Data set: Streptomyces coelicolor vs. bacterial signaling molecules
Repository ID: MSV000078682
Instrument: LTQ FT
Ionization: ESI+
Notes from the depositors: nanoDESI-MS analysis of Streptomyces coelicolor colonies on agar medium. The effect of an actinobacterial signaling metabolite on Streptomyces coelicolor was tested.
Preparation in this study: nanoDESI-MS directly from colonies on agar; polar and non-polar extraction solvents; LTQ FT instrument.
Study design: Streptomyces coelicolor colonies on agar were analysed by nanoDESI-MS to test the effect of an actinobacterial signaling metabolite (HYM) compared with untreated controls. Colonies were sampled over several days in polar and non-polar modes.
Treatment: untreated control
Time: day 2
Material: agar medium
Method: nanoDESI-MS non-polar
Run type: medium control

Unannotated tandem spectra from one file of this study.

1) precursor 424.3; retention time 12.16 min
254.7 [15] 277.2 [8] 294.3 [100] 295.2 [60] 296.2 [7] 325.2 [31]
381.2 [21] 395.1 [13] 396.4 [35] 405.1 [14]

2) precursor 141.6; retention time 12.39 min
72.0 [7] 74.0 [18] 75.0 [60] 96.0 [34] 96.9 [100] 97.9 [72]
113.0 [13] 113.9 [8] 122.9 [93] 123.9 [65]

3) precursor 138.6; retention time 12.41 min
82.0 [6] 94.9 [20] 95.9 [8] 96.9 [10] 110.0 [28] 110.9 [38]
120.0 [11] 120.9 [100] 122.0 [7] 129.0 [8]

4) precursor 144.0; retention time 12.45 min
71.9 [38] 74.9 [100] 84.0 [36] 86.0 [62] 97.0 [89] 98.0 [57]
101.0 [27] 113.9 [24] 116.0 [30] 125.9 [54]

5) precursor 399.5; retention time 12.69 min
203.1 [8] 229.1 [100] 267.9 [12] 284.1 [12] 286.3 [9] 380.2 [21]
381.1 [38] 382.2 [28] 383.2 [6] 389.8 [8]

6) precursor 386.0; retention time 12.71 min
187.1 [16] 203.0 [76] 203.9 [32] 205.0 [100] 215.0 [40] 268.0 [18]
367.1 [35] 368.1 [43] 369.1 [16] 376.9 [13]

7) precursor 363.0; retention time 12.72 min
215.1 [14] 231.1 [31] 245.2 [18] 247.1 [23] 249.1 [24] 317.2 [13]
344.1 [100] 345.2 [76] 346.2 [21] 352.8 [17]

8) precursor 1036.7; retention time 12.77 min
873.3 [8] 938.5 [14] 991.4 [37] 992.5 [9] 999.5 [11] 1000.3 [14]
1013.4 [9] 1017.4 [81] 1018.4 [100] 1019.4 [31]

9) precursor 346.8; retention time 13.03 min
118.0 [18] 128.9 [13] 147.0 [17] 166.0 [58] 227.0 [18] 229.0 [20]
303.1 [12] 328.1 [58] 329.1 [100] 330.3 [18]

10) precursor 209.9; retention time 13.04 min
69.9 [9] 83.9 [25] 124.9 [47] 152.9 [21] 164.0 [9] 166.0 [15]
181.0 [100] 182.0 [15] 192.0 [33] 193.1 [8]

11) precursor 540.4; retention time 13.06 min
203.0 [22] 312.2 [14] 360.3 [71] 426.2 [21] 495.3 [18] 521.2 [66]
522.3 [100] 523.3 [47] 530.1 [29] 531.0 [24]

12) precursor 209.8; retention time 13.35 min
69.8 [10] 83.8 [30] 124.9 [53] 136.0 [9] 152.9 [23] 164.0 [11]
165.9 [13] 181.0 [100] 182.0 [13] 192.0 [37]

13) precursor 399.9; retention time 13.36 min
203.0 [15] 229.1 [100] 268.0 [25] 284.0 [29] 285.2 [12] 286.1 [22]
303.1 [14] 356.1 [14] 381.1 [83] 382.1 [72]

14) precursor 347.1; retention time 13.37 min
203.1 [17] 257.1 [13] 301.2 [13] 302.1 [11] 303.2 [9] 317.0 [9]
328.2 [67] 329.1 [100] 330.2 [37] 337.5 [17]

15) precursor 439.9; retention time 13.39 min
211.0 [42] 213.0 [12] 229.1 [100] 230.0 [17] 244.1 [52] 324.1 [61]
325.1 [16] 326.2 [65] 327.1 [18] 421.2 [9]

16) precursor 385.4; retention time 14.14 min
287.0 [25] 309.2 [44] 326.8 [17] 328.2 [14] 345.3 [54] 356.3 [12]
366.2 [100] 367.2 [37] 368.2 [32] 369.3 [15]

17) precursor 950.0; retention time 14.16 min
817.3 [7] 853.4 [6] 888.6 [8] 912.6 [15] 914.6 [27] 918.1 [6]
930.4 [100] 931.6 [37] 932.6 [91] 933.5 [20]

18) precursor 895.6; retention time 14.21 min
635.2 [15] 684.1 [5] 749.7 [5] 801.2 [5] 871.2 [6] 876.4 [100]
877.7 [95] 878.6 [79] 879.5 [5] 882.3 [10]

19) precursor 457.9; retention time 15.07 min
158.1 [3] 380.4 [18] 381.3 [6] 398.4 [100] 399.2 [24]

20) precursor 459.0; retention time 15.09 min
158.0 [3] 380.3 [18] 381.2 [6] 398.3 [100] 399.3 [31]

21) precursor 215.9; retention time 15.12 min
69.8 [68] 70.9 [3] 115.9 [100] 116.9 [5] 168.9 [15] 170.0 [4]
197.1 [7] 198.1 [6] 199.1 [9]

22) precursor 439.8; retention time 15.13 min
183.1 [9] 211.1 [39] 229.1 [100] 230.1 [10] 244.2 [24] 324.2 [60]
325.2 [14] 326.2 [74] 327.1 [13] 421.2 [11]

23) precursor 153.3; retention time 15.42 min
105.9 [22] 106.9 [8] 109.0 [7] 111.9 [5] 124.0 [5] 126.0 [7]
134.0 [56] 134.9 [100] 136.0 [23] 143.8 [8]

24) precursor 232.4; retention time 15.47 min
71.8 [16] 85.9 [100] 86.9 [8] 118.0 [4] 132.0 [5] 133.0 [4]
185.0 [16] 213.0 [22] 214.0 [17] 214.9 [14]

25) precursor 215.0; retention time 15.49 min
69.9 [17] 71.9 [20] 86.0 [28] 168.2 [11] 172.1 [17] 186.1 [62]
187.1 [100] 196.1 [17] 197.1 [23] 198.0 [52]

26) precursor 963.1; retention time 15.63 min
548.3 [25] 740.3 [23] 741.2 [12] 792.3 [100] 793.5 [47] 887.4 [20]
888.5 [18] 943.5 [14] 944.3 [11] 945.5 [11]

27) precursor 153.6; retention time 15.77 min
107.0 [15] 111.9 [18] 123.0 [23] 124.9 [14] 126.0 [36] 135.0 [71]
136.0 [100] 136.9 [11] 143.4 [11] 144.2 [21]

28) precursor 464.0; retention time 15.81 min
247.2 [28] 283.2 [20] 316.2 [32] 348.2 [28] 349.2 [14] 366.2 [23]
445.1 [87] 446.1 [58] 447.3 [100] 454.3 [14]

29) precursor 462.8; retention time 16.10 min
316.1 [19] 348.2 [20] 349.3 [15] 365.2 [56] 366.2 [22] 398.3 [12]
444.2 [82] 445.2 [100] 446.2 [17] 454.0 [9]

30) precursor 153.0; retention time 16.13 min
105.8 [26] 107.0 [3] 111.9 [3] 123.0 [4] 133.9 [36] 134.9 [100]
135.9 [6] 143.7 [5]

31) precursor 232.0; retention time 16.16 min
71.9 [18] 85.9 [100] 87.0 [6] 118.0 [5] 132.0 [6] 133.0 [3]
185.0 [19] 213.1 [27] 214.0 [14] 215.0 [10]

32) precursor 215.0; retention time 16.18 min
71.9 [28] 168.1 [30] 169.1 [12] 172.0 [13] 173.1 [17] 186.1 [100]
187.1 [19] 196.1 [20] 197.2 [31] 198.1 [84]

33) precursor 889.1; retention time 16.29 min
383.2 [67] 480.3 [4] 627.3 [100] 661.4 [9] 756.5 [5] 772.3 [5]
844.5 [11] 869.5 [18] 870.4 [24] 871.5 [18]

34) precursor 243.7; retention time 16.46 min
86.0 [7] 129.0 [12] 130.0 [6] 147.0 [90] 197.0 [9] 215.2 [10]
224.9 [40] 226.1 [72] 227.0 [100] 234.7 [7]

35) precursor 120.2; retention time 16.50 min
71.8 [12] 72.8 [28] 73.9 [91] 93.0 [6] 101.8 [100]

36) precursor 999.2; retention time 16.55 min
474.3 [16] 475.1 [4] 656.6 [4] 684.3 [100] 685.4 [31] 781.5 [4]
981.5 [22]

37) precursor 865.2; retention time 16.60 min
548.3 [16] 591.8 [12] 625.6 [19] 641.3 [23] 642.3 [12] 653.4 [13]
788.3 [15] 804.6 [11] 846.4 [60] 847.2 [100]

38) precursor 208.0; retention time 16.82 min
125.0 [16] 136.0 [12] 164.1 [14] 166.1 [30] 179.1 [14] 181.1 [100]
189.0 [83] 190.0 [78] 191.1 [17] 192.0 [54]

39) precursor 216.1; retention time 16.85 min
69.9 [47] 115.8 [100] 116.9 [6] 169.0 [11] 196.9 [6] 198.0 [7]
199.1 [10]

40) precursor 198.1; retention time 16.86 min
84.0 [16] 143.0 [31] 153.1 [15] 154.0 [16] 155.0 [17] 168.9 [100]
170.0 [56] 171.0 [53] 180.1 [22] 181.1 [12]

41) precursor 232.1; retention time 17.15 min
71.9 [17] 85.9 [100] 87.0 [7] 118.0 [5] 132.1 [7] 185.0 [15]
205.1 [4] 213.1 [29] 214.0 [16] 215.0 [11]

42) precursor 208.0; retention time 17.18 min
125.0 [9] 136.1 [13] 164.0 [18] 165.9 [31] 179.0 [11] 181.0 [82]
188.9 [95] 190.0 [100] 191.0 [16] 192.1 [52]

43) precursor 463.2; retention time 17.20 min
247.0 [16] 316.1 [33] 348.2 [22] 349.2 [16] 365.3 [46] 366.2 [20]
444.2 [70] 445.2 [100] 446.3 [20] 447.3 [41]

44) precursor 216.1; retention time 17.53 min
69.8 [42] 115.9 [100] 117.0 [6] 169.1 [11] 197.0 [7] 198.0 [6]
199.0 [8]

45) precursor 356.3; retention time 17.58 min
129.0 [35] 130.0 [55] 147.0 [89] 148.1 [18] 209.0 [46] 310.2 [24]
319.3 [16] 337.1 [100] 338.2 [94] 339.3 [39]

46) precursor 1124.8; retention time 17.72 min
781.5 [31] 782.8 [7] 926.5 [100] 927.6 [30] 1106.5 [8] 1107.3 [5]

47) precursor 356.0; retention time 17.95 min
129.0 [21] 130.0 [31] 147.1 [62] 209.1 [28] 311.2 [15] 337.2 [81]
338.2 [100] 339.2 [17] 346.0 [33] 346.8 [19]

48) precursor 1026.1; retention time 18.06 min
654.5 [12] 682.4 [100] 683.4 [21] 1008.5 [8]

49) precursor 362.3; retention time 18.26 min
214.1 [56] 229.1 [63] 231.0 [24] 245.1 [50] 246.1 [100] 343.1 [78]
344.1 [94] 345.2 [22] 352.2 [29] 353.0 [17]

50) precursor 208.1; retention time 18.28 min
84.0 [9] 125.0 [14] 164.0 [14] 166.1 [27] 179.1 [11] 181.0 [100]
189.0 [63] 190.0 [64] 191.0 [21] 192.0 [61]

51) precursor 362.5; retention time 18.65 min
214.1 [32] 229.1 [44] 231.1 [23] 245.0 [45] 246.1 [83] 343.2 [50]
344.1 [100] 345.1 [38] 352.5 [24] 353.5 [21]

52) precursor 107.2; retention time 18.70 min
59.8 [100] 60.9 [11] 79.0 [25] 88.0 [19] 88.9 [4] 91.0 [3]

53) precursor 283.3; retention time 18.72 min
192.0 [93] 192.8 [48] 247.2 [49] 248.1 [16] 250.1 [31] 264.1 [10]
265.1 [100] 266.1 [31] 273.0 [32] 273.8 [23]

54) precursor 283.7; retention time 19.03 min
192.0 [15] 192.7 [83] 237.2 [6] 238.1 [6] 247.2 [39] 248.2 [26]
251.2 [10] 265.1 [100] 266.1 [57] 273.7 [49]

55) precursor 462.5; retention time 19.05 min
229.1 [20] 316.1 [27] 348.2 [83] 364.3 [33] 365.2 [47] 443.2 [49]
444.2 [84] 445.3 [100] 446.3 [20] 452.9 [26]

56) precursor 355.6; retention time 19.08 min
130.1 [23] 147.0 [39] 209.1 [20] 267.3 [11] 310.2 [18] 336.3 [17]
337.2 [100] 338.2 [63] 345.7 [13] 346.4 [15]

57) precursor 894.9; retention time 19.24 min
686.0 [5] 795.5 [5] 815.5 [7] 875.3 [32] 876.4 [100] 877.4 [37]
878.4 [11]

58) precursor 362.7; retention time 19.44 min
182.1 [22] 215.1 [15] 231.0 [21] 245.0 [15] 246.0 [15] 247.0 [15]
249.2 [13] 343.2 [18] 344.1 [100] 345.1 [46]

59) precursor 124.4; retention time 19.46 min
72.0 [100] 83.0 [5] 96.8 [10] 106.1 [10] 114.4 [20] 115.4 [6]

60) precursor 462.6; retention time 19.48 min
229.2 [22] 316.2 [34] 348.2 [80] 364.3 [33] 365.3 [37] 366.3 [15]
398.3 [15] 443.2 [40] 444.3 [59] 445.2 [100]

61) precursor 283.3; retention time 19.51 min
192.1 [99] 192.8 [22] 247.2 [43] 248.3 [8] 250.1 [29] 264.1 [14]
265.1 [100] 266.2 [17] 273.0 [38] 273.6 [15]

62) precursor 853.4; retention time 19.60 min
609.5 [18] 664.3 [12] 758.9 [23] 778.5 [7] 781.3 [16] 810.6 [18]
829.9 [8] 834.5 [100] 835.5 [67] 836.2 [73]

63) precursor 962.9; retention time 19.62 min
548.3 [21] 549.2 [5] 570.3 [5] 740.4 [35] 741.4 [9] 792.4 [100]
793.4 [43] 887.5 [18] 888.5 [11] 943.5 [6]

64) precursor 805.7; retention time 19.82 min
527.3 [100] 528.4 [24] 769.2 [8] 786.2 [26] 787.3 [41] 788.4 [22]

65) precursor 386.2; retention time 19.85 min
173.1 [20] 203.1 [69] 205.1 [85] 215.2 [94] 268.1 [48] 367.1 [100]
368.1 [86] 369.2 [42] 375.9 [24] 376.6 [20]

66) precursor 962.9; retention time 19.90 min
548.3 [16] 740.4 [23] 741.3 [4] 792.3 [100] 793.4 [40] 887.4 [26]
888.4 [5] 943.4 [7] 944.2 [7] 945.2 [8]

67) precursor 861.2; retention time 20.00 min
588.6 [4] 648.5 [3] 746.4 [4] 825.4 [3] 826.5 [5] 841.5 [5]
842.4 [17] 843.5 [100] 844.6 [48] 845.6 [8]

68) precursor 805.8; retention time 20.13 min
527.2 [100] 528.4 [25] 545.2 [3] 688.5 [7] 689.2 [3] 706.0 [3]
786.4 [21] 787.3 [28] 788.4 [34] 789.4 [4]

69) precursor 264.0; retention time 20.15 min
115.9 [100] 117.0 [4] 120.0 [18] 150.0 [4] 166.0 [4] 185.0 [18]
217.0 [5] 245.0 [17] 246.1 [15] 247.1 [5]

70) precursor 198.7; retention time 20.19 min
105.0 [9] 125.0 [11] 152.0 [12] 153.1 [30] 163.0 [8] 170.0 [12]
171.1 [11] 179.9 [26] 181.0 [100] 182.0 [8]

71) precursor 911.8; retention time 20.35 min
649.4 [21] 650.5 [8] 797.4 [11] 798.4 [100] 799.4 [48] 866.6 [5]
892.2 [27] 892.8 [10] 893.5 [38] 894.4 [22]

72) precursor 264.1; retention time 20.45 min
115.9 [100] 119.9 [16] 150.0 [3] 166.1 [3] 217.1 [4] 235.1 [3]
245.0 [11] 246.0 [12]

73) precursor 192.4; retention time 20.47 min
118.9 [48] 145.9 [40] 147.0 [22] 150.1 [24] 162.0 [39] 164.0 [46]
165.1 [28] 173.0 [36] 174.0 [100] 183.0 [59]

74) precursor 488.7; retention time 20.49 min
147.0 [4] 217.1 [4] 227.1 [5] 244.1 [100] 245.0 [23] 341.2 [23]
342.2 [10] 374.1 [3] 470.3 [11] 471.2 [6]

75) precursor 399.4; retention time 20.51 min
229.1 [76] 268.1 [19] 283.0 [13] 284.1 [21] 286.2 [28] 301.1 [13]
380.2 [100] 381.1 [91] 382.1 [39] 389.5 [20]

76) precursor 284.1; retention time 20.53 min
155.0 [12] 170.0 [24] 185.1 [10] 213.2 [15] 214.1 [20] 239.1 [24]
255.0 [21] 265.0 [11] 266.0 [70] 267.1 [100]
